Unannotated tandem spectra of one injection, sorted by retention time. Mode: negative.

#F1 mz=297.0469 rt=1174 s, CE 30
121.030 38
151.082 25
239.256 22
281.018 25
297.048 100

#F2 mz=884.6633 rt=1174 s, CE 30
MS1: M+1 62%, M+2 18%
100.933 100
158.975 68
405.850 6

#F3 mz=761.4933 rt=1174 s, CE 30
100.934 8
152.996 29
158.976 6
279.234 49
281.250 28
303.232 72
304.238 10
305.248 100
306.254 11
439.225 9
441.238 8
724.682 8
725.689 21

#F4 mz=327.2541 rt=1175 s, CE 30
59.014 76
60.996 43
113.844 39
235.094 40
327.256 100

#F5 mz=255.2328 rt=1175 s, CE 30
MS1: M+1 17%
173.046 1
255.233 100

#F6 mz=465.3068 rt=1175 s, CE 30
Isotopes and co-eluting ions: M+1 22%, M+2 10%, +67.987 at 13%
53.312 8
59.014 100
59.716 6
64.924 8
171.413 7
405.286 42

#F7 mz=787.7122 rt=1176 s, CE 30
175.724 83
190.404 77
481.387 80
727.700 100

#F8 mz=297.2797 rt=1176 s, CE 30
121.029 50
297.281 100

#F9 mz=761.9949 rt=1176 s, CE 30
152.996 35
212.802 5
279.234 42
281.249 24
303.233 68
303.273 7
304.238 12
305.249 100
305.289 8
306.253 18
398.655 5
441.247 7
488.837 6
725.691 10

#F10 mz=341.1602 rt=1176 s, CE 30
57.035 19
59.014 23
112.985 100
336.313 18

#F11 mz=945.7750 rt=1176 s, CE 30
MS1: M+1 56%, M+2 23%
99.181 87
99.579 85
128.508 87
270.475 82
290.062 93
427.699 87
614.984 100

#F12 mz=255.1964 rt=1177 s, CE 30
173.045 9
255.199 100

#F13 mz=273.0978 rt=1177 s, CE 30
59.014 100
87.008 44
122.088 37
213.077 78
273.100 72

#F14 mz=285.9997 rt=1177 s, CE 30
59.014 100
59.950 13
61.989 13
225.979 17

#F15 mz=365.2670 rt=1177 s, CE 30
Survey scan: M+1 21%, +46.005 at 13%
79.965 8
160.115 8
266.064 10
283.264 100
365.269 20

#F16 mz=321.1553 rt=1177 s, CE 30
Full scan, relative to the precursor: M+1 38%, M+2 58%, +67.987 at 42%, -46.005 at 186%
59.014 100
61.989 46
157.150 31
228.920 31

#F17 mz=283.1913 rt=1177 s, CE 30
83.050 100

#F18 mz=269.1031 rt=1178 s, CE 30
59.014 100

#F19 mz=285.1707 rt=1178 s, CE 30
59.014 87
87.009 23
121.030 100

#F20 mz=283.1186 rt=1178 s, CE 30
282.253 1
283.198 1
283.264 100
283.346 1

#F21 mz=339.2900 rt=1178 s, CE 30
99.045 11
289.887 11
339.288 100

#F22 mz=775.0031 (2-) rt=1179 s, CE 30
152.996 10
303.233 30
304.237 8
305.249 100
306.252 20
307.260 4
439.226 4
441.242 9
715.591 14

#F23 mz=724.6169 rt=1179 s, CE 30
225.223 3
351.363 3
377.380 4
397.368 5
411.386 4
420.422 22
436.416 6
616.633 5
632.633 8
664.661 100
665.663 7

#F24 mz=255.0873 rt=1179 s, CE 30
255.124 1
255.163 1
255.199 6
255.233 100

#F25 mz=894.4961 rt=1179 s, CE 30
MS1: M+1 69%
95.972 57
112.974 49
305.249 100
331.697 66

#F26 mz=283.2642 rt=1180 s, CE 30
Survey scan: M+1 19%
283.197 1
283.264 100
283.330 1
283.346 1

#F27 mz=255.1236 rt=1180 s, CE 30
255.162 1
255.199 7
255.233 100

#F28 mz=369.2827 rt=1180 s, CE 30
59.014 29
87.009 13
99.009 19
163.796 14
182.788 13
190.218 16
369.281 100

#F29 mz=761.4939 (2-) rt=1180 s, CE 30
152.997 34
279.233 42
281.249 39
303.233 99
305.249 100
306.254 25
439.228 16
599.208 15
919.272 14
1068.140 14

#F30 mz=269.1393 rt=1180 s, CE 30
143.072 100

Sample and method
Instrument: Thermo Orbitrap ID-X Tribrid
Method: negative mode lipidomics, C18
Run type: pooled QC
This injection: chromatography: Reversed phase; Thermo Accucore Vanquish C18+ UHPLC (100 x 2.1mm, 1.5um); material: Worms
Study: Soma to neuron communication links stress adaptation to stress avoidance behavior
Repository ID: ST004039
